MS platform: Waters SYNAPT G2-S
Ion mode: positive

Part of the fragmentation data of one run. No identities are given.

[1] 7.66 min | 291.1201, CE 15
209.1304 1.00
208.1436 0.73
191.1172 0.52
125.0704 0.51
218.1289 0.49
126.0541 0.26
109.0312 0.13
209.1472 0.13
115.0559 0.11
201.0687 0.09
116.9911 0.09
201.1002 0.09
203.1395 0.09
275.1069 0.08

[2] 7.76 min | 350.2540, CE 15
115.0942 1.00
141.0704 0.95
340.2859 0.80
309.9077 0.69
246.8199 0.55
271.8333 0.55
323.8236 0.53
342.0086 0.53
329.2634 0.49
320.3473 0.47
143.0904 0.46
116.0262 0.43
286.1449 0.42
332.3565 0.41

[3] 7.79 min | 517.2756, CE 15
333.2034 1.00
436.1673 0.56
323.0718 0.53
463.9612 0.34
396.7555 0.33
246.0934 0.30
423.1880 0.29
343.2208 0.28
431.1559 0.27
341.2430 0.24
375.1951 0.24
478.2440 0.22
185.8922 0.20
316.0954 0.20

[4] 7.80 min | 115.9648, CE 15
102.0925 1.00

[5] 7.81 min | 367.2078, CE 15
256.0680 1.00
190.0376 0.93
262.8669 0.74
169.0885 0.67
182.8926 0.60
198.0490 0.55
120.9955 0.48
326.9561 0.48
198.1263 0.43
234.0885 0.36

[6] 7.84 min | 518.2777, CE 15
518.2761 1.00
332.0742 0.26
267.1337 0.22
288.7509 0.19
322.1260 0.18
473.2055 0.17
281.8426 0.17
181.0388 0.16
135.8903 0.16
315.7841 0.15
426.0659 0.15
452.1415 0.15
279.9565 0.14
116.9053 0.13

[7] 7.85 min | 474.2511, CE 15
233.8178 1.00
474.2495 0.99
216.2693 0.73
322.3048 0.65
175.0191 0.63
320.2073 0.60
405.2275 0.56
102.9526 0.54
400.8282 0.54
105.0722 0.44
468.2190 0.38
316.2479 0.37
314.2379 0.35
408.8805 0.33

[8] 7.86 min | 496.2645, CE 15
329.3096 1.00
309.6646 0.75
277.0352 0.60
376.2522 0.57
185.0945 0.55
321.2397 0.55
147.0908 0.53
346.7775 0.51
323.2488 0.49
405.2874 0.49
462.2632 0.49
249.0844 0.47
431.1155 0.43
474.5494 0.43

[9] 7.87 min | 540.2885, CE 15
540.2946 1.00
540.2834 0.67
364.1314 0.24
161.0213 0.17
238.9183 0.14
183.0977 0.13
347.2205 0.13
356.2789 0.12
457.1584 0.10
259.1181 0.10
453.1359 0.10
485.5826 0.10
486.8241 0.10
415.0074 0.09

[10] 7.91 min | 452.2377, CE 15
452.2418 1.00
452.2316 0.36
413.2699 0.33
161.1345 0.26
295.0820 0.26
419.9043 0.24
413.2572 0.22
331.9933 0.18
422.0649 0.18
271.1556 0.14
301.1582 0.14
269.8982 0.13
273.1270 0.13
103.8534 0.12

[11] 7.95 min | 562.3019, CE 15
430.6932 1.00
471.2275 0.81
503.2685 0.81
224.0316 0.62
495.2806 0.62
260.9081 0.59
453.3514 0.59
523.7549 0.59
232.9110 0.47
240.1542 0.47

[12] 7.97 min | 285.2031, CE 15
285.2023 1.00
150.1322 0.78
126.0166 0.77
137.1827 0.61
218.8646 0.57
140.9887 0.55
275.0951 0.52
259.3069 0.51
116.8906 0.45
213.9214 0.44
265.7921 0.44
106.9651 0.43
148.0744 0.42
174.2050 0.42

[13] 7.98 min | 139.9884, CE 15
123.6536 1.00
109.5008 0.75

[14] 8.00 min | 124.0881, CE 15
124.0864 1.00

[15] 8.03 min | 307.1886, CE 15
297.9919 1.00
242.2520 0.79
206.2473 0.69
209.8739 0.69
248.9403 0.63
294.7750 0.59
157.8898 0.57
219.1090 0.51
281.8394 0.49
219.0175 0.48
114.8660 0.45
296.7820 0.45
201.1958 0.44
270.0886 0.40

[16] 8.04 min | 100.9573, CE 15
101.0338 1.00

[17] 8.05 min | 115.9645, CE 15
105.7907 1.00

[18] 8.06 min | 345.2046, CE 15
289.1399 1.00
197.1357 0.89
205.8815 0.86
246.0814 0.82
107.0786 0.82
240.2671 0.73
280.8405 0.64
240.2623 0.63
186.9657 0.57
209.8196 0.54
271.1483 0.54
208.8295 0.50

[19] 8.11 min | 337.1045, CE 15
216.8247 1.00
104.0507 0.60
232.1212 0.60
258.7420 0.59
298.1747 0.59
195.1167 0.57
228.7635 0.51
277.8224 0.49
214.2531 0.48
201.1133 0.45
196.1123 0.42
255.0943 0.42
133.1017 0.41
296.2974 0.39

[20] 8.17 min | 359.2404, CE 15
359.2398 1.00
271.9005 0.03
225.0618 0.01
208.8721 0.01
328.6606 0.01
310.9712 0.01
335.3797 0.01
244.1680 0.01
323.9361 0.01
340.9661 0.01
304.7375 0.01
145.1113 0.01
180.8463 0.01
352.6649 0.01

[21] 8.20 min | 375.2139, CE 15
254.8255 1.00
331.1460 0.93
315.9529 0.79
240.0955 0.76
181.0913 0.72
137.0787 0.59
191.1042 0.59
302.1881 0.59
236.8233 0.55
338.1405 0.52

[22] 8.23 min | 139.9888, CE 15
119.9760 1.00
111.0406 0.47
100.9579 0.44
120.0075 0.40
113.1393 0.36
132.9063 0.33
105.0201 0.31
133.9920 0.28
130.1691 0.27
130.9208 0.27
133.1277 0.27
118.9324 0.27
103.9057 0.25
114.0932 0.25

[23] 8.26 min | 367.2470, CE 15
184.8938 1.00
323.2429 0.84
296.0333 0.78
108.0827 0.73
352.1984 0.73
367.2487 0.68
198.9695 0.51
288.8531 0.51
161.0999 0.49
237.1077 0.49
122.9765 0.38

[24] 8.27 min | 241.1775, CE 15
158.0987 1.00
200.1585 0.85
131.0621 0.69
224.1526 0.69
109.0997 0.54

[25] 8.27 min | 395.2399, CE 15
354.1700 1.00
249.7954 0.97
301.3590 0.94
131.0736 0.59
395.2375 0.56
360.1864 0.53
349.2351 0.50

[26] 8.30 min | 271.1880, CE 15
125.0106 1.00
262.9647 0.81
194.0894 0.80
211.8707 0.69
253.9148 0.66
101.8871 0.61
146.0043 0.52
246.1234 0.48
262.0323 0.46
271.1897 0.44
216.9368 0.42
228.9608 0.41
148.0837 0.40
262.1659 0.39

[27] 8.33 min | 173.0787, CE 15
124.1829 1.00
133.0623 0.60
116.0614 0.51
118.0516 0.39

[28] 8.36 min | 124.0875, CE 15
115.9414 1.00
110.1098 0.73
101.8714 0.66
119.0006 0.59
105.0381 0.56
124.0895 0.51
104.9745 0.49
115.9884 0.37
107.9703 0.34

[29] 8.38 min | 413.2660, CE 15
297.2758 1.00
297.2826 0.53
413.2694 0.52
100.9518 0.34
301.1381 0.34
156.0810 0.29
160.0944 0.24
326.8446 0.19
345.1261 0.19
371.1700 0.18
227.0746 0.17
324.1991 0.17
379.7959 0.16
215.1719 0.16

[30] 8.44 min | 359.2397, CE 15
359.2434 1.00
359.2355 0.99
340.3581 0.60
324.0293 0.48
129.8279 0.39
314.3473 0.34
114.1363 0.31
311.6975 0.29
341.3620 0.29
274.8823 0.28
343.1680 0.28
124.0858 0.27
192.8099 0.24
352.2474 0.24

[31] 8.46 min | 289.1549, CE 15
262.3074 1.00
151.1205 0.83
158.0576 0.72
229.0963 0.55
142.9651 0.47
169.1054 0.45
241.0979 0.43
141.0730 0.38
115.1356 0.35
279.1906 0.32

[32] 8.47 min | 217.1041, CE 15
173.0883 1.00
140.0598 0.96
134.0969 0.86
156.0464 0.71
177.0595 0.71
187.0150 0.68
115.0574 0.54

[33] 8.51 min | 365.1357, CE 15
365.1386 1.00
349.2067 0.53
156.0964 0.44
194.0327 0.33
222.9068 0.30
281.7448 0.23
346.9231 0.20
210.1064 0.19
278.2151 0.18
340.9070 0.16
310.1522 0.15
322.9675 0.14
327.1903 0.13

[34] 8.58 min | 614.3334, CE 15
614.3334 1.00
243.1236 0.03
353.1900 0.02
407.4527 0.02
356.9408 0.02
484.7218 0.02
213.1116 0.02
230.9633 0.02
525.2171 0.02
562.7374 0.02
437.7807 0.02
438.7035 0.02
522.8783 0.02
523.2733 0.02

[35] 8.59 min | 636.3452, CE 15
636.3500 1.00
420.2301 0.09
254.8856 0.09
467.8381 0.07
402.7645 0.06
305.0572 0.06
574.7655 0.06
254.2745 0.05
336.7840 0.05
263.2207 0.05
599.2913 0.05
277.8979 0.05
476.2157 0.05
161.8189 0.05

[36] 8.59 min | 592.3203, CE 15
592.3198 1.00
139.9054 0.02
114.9529 0.02
578.1087 0.02
299.1386 0.01
514.5336 0.01
259.2411 0.01
347.1714 0.01
405.4817 0.01
317.1538 0.01
320.0210 0.01
427.7752 0.01
547.7086 0.01
589.0262 0.01

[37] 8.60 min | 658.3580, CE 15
658.3608 1.00
207.9758 0.73
390.1916 0.68
444.7765 0.66
358.2160 0.61
440.7577 0.59
287.0244 0.49
489.1882 0.47
198.8677 0.46
539.2945 0.44
176.9910 0.40
260.8756 0.39
533.2489 0.39
590.9459 0.39

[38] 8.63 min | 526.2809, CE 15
526.2808 1.00
137.1330 0.06
327.3004 0.06
168.8115 0.05
448.9201 0.05
445.9659 0.04
279.7081 0.04
410.7254 0.04
497.0732 0.04
240.8408 0.04
402.9207 0.04
233.9822 0.04
333.2411 0.04
224.1382 0.03

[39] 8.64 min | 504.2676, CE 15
504.2670 1.00
479.7590 0.05
439.5187 0.05
277.1302 0.04
306.8100 0.04
271.0439 0.04
227.1237 0.04
396.9250 0.03
420.6805 0.03
488.7155 0.03
296.2026 0.03
403.0719 0.03
476.6719 0.03
469.0099 0.03

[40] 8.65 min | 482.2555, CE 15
482.2547 1.00
229.8444 0.38
155.0703 0.37
299.1850 0.37
149.1075 0.31
295.1351 0.30
339.8278 0.30
327.2198 0.29
401.0764 0.28
213.1099 0.27
184.1033 0.24
261.7336 0.23
230.1028 0.23
439.2210 0.23

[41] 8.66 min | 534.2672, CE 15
504.2683 1.00
266.8613 0.68
328.7595 0.66
512.9609 0.60
491.3109 0.49
128.9546 0.48
226.8359 0.46
527.9183 0.40
191.0053 0.37
277.2170 0.37
399.0435 0.35
125.0708 0.35
166.0527 0.32
304.0660 0.32

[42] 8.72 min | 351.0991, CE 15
178.8820 1.00
305.1161 0.92
164.8693 0.74
185.0096 0.66
168.8924 0.55
288.1082 0.50
306.1012 0.42
115.0906 0.39
309.1792 0.39

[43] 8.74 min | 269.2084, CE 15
128.0615 1.00
229.1164 0.78
214.0974 0.59
185.1099 0.56
227.1848 0.51
153.0593 0.37

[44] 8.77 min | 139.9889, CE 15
128.1675 1.00
118.8503 0.81
119.8324 0.74
119.0362 0.63
105.1403 0.60
125.8321 0.60
100.9698 0.44
104.0712 0.44
114.8464 0.44
121.8608 0.44
108.0476 0.42
108.0975 0.42
127.9752 0.40
103.1241 0.39

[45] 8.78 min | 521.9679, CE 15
521.9676 1.00
380.2405 0.47
333.0293 0.46
184.0752 0.46
393.7506 0.30
379.2352 0.24
489.3123 0.23
269.9794 0.22
422.9562 0.22
125.0008 0.22
500.9484 0.21
470.6960 0.18
494.2710 0.18
158.1619 0.18

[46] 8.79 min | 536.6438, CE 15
423.8121 1.00
200.8643 0.92
265.0222 0.82
289.1621 0.82
428.2563 0.79
293.8563 0.77
517.5959 0.77
359.7510 0.74
184.8929 0.67
279.1602 0.67
346.7832 0.67
158.9159 0.66
160.9778 0.64
425.2311 0.62

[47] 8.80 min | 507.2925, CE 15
417.2187 1.00
200.9529 0.88
387.9518 0.81
349.8611 0.76
383.1920 0.69
378.1408 0.68
499.1572 0.59
416.3309 0.51
202.9356 0.46
137.0075 0.42
471.2457 0.41
312.2040 0.36
359.9709 0.36
313.1787 0.32

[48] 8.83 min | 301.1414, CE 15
245.0905 1.00
234.0074 0.83
290.3385 0.83
252.1814 0.81
144.0978 0.79
149.1266 0.79
117.9438 0.78
129.9093 0.72
161.8552 0.71
280.7361 0.64
275.7536 0.62
113.8867 0.60
197.1092 0.60
271.1645 0.57

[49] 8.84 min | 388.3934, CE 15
296.3320 1.00
149.0225 0.95
170.0704 0.27
158.0701 0.22
340.7813 0.22
256.1848 0.20
354.7227 0.19
352.2050 0.18
296.8535 0.18
325.2224 0.18
298.3409 0.16
297.8208 0.14
125.0148 0.14
184.8923 0.13

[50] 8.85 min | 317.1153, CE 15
317.1161 1.00
221.9855 0.35
217.9948 0.27
235.0352 0.27
300.6909 0.26
275.2339 0.22
150.9696 0.21
176.9849 0.21
219.1889 0.21
181.8286 0.20
108.0773 0.18
106.0638 0.17
230.1526 0.17
171.8649 0.16

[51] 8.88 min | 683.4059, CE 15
506.8640 1.00
590.8132 0.44
257.1452 0.38
184.8900 0.37
201.8630 0.36
551.8828 0.35
675.5358 0.33
440.8484 0.31
505.8380 0.31
640.6100 0.31
243.8447 0.29
345.2318 0.29
639.1288 0.29
310.6707 0.27

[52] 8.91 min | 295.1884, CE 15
250.8499 1.00
227.1810 0.82
169.9695 0.81
150.8878 0.65
208.9818 0.63
222.0244 0.60
259.7967 0.58
203.2408 0.51
195.1015 0.50
146.0826 0.47
107.0871 0.44
137.9853 0.44
207.8625 0.44
118.0990 0.42

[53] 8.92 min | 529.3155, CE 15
529.3154 1.00
357.7624 0.16
360.7340 0.16
204.7766 0.14
498.5309 0.13
282.8492 0.13
334.3507 0.12
268.0022 0.11
275.9438 0.11
236.9596 0.11
334.8425 0.11
403.1506 0.10
424.0243 0.10
183.9876 0.10

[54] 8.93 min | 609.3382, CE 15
377.2140 1.00
526.2562 0.88
352.7660 0.64
310.2877 0.61
489.0135 0.61
221.0912 0.53
427.8493 0.50
281.0544 0.44
357.3316 0.42
529.6522 0.42
355.0712 0.41
116.0943 0.39
527.9045 0.38
302.0806 0.36

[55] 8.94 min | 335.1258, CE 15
169.9623 1.00
216.8337 0.83
216.1357 0.80
316.1584 0.80
187.2072 0.73
152.0362 0.58
211.1167 0.55
124.9923 0.48
232.2655 0.43
295.1689 0.40
143.1416 0.38
223.2308 0.38
151.8588 0.35
200.8626 0.35

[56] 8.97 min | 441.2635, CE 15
441.2646 1.00
338.8255 0.43
116.1155 0.35
351.1613 0.35
356.2952 0.32
352.0974 0.28
148.1928 0.25
377.9826 0.24
379.2634 0.23
426.2951 0.23
257.8118 0.22
203.7731 0.20
410.2578 0.20
356.7725 0.19

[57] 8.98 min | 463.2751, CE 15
389.9101 1.00
383.3064 0.90
340.0576 0.75
259.1176 0.73
321.3560 0.71
431.0551 0.69
463.2800 0.66
336.7540 0.65
171.0455 0.63
227.1981 0.61
250.7733 0.61
254.1840 0.59
455.3611 0.59
376.3359 0.57

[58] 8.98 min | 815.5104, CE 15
815.5118 1.00
526.9999 0.03
621.6429 0.02
480.0002 0.02
574.6152 0.02
380.9012 0.02
518.6884 0.02
703.0971 0.02
515.9752 0.02
395.2440 0.02
378.8736 0.02
777.7123 0.02
320.0996 0.02
778.2283 0.02

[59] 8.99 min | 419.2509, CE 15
293.2304 1.00
227.1985 0.93
227.0993 0.42
171.0836 0.35
379.1913 0.34
283.1721 0.29
123.1207 0.27
103.0131 0.27
265.1823 0.26
342.2642 0.26
240.1569 0.24
240.0987 0.23
359.1781 0.20
383.0156 0.17

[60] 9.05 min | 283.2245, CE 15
158.9462 1.00
255.2961 0.98
260.2793 0.89
278.2802 0.85
150.8734 0.78
198.1351 0.78
173.1270 0.76
136.9052 0.74
266.2999 0.74
177.9372 0.72
198.1141 0.72
225.7707 0.72
154.0933 0.70
187.1824 0.70
